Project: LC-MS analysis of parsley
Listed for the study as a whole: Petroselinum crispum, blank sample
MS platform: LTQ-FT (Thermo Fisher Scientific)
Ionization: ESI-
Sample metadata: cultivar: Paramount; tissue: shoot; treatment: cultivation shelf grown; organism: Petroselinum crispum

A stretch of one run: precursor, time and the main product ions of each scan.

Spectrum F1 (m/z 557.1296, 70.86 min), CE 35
Major:
513.1988
Moderate:
471.2944 538.3288
Minor:
436.9872 445.1951 469.1232 481.4095 511.0479 520.6319 521.5013 539.1827

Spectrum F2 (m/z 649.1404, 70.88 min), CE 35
Major:
605.3043
Moderate:
461.4941 631.4811
Minor:
274.2308 292.3193 313.0338 546.5982 563.2712 584.2560 611.3240 613.3707

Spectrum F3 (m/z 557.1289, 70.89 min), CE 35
Major:
513.2548
Moderate:
512.5997 539.1486
Minor:
349.2152 353.1789 437.0353 457.3774 475.3740

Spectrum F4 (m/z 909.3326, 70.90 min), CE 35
Major:
713.4554
Moderate:
861.5252
Minor:
727.3803 767.4902 873.2438 891.4089

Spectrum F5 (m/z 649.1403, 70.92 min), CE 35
Major:
605.2855
Moderate:
606.8721 631.4065
Minor:
272.1703 387.3923 489.2484 565.4434 575.9341 590.8433 616.5071 630.6788 633.0714

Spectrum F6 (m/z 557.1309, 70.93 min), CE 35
Major:
513.0978
Minor:
471.3929 514.0636 538.9313

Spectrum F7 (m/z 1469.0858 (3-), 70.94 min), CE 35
Major:
1218.6626 1221.6444 1309.8074 1427.2885 1441.4220 1990.5624
Moderate:
854.1967 1432.2104 1989.4911

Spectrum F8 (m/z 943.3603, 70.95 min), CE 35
Major:
451.6780 512.9115 563.2988 565.1735 663.3005 731.3665 858.8815 897.2361 899.4770 924.3948 925.7383
Moderate:
878.8693

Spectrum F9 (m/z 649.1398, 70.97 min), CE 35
Major:
605.2980
Moderate:
613.3737
Minor:
457.6945 472.6563 589.4455 617.2431 630.4317

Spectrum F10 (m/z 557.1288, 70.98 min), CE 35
Major:
513.1676
Moderate:
471.3095 511.1046
Minor:
349.0918 388.2089 413.9493 441.2747 477.3981 496.3634

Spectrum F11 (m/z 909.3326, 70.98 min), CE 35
Major:
713.4030
Moderate:
861.3087
Minor:
767.2560 890.8406

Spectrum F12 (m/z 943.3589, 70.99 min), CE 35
Major:
530.5869 692.5818 781.5466 863.8454 879.9040 889.7481 899.0380 925.6800
Moderate:
515.4724 565.2853 696.3276 871.8189 882.8321 907.6555
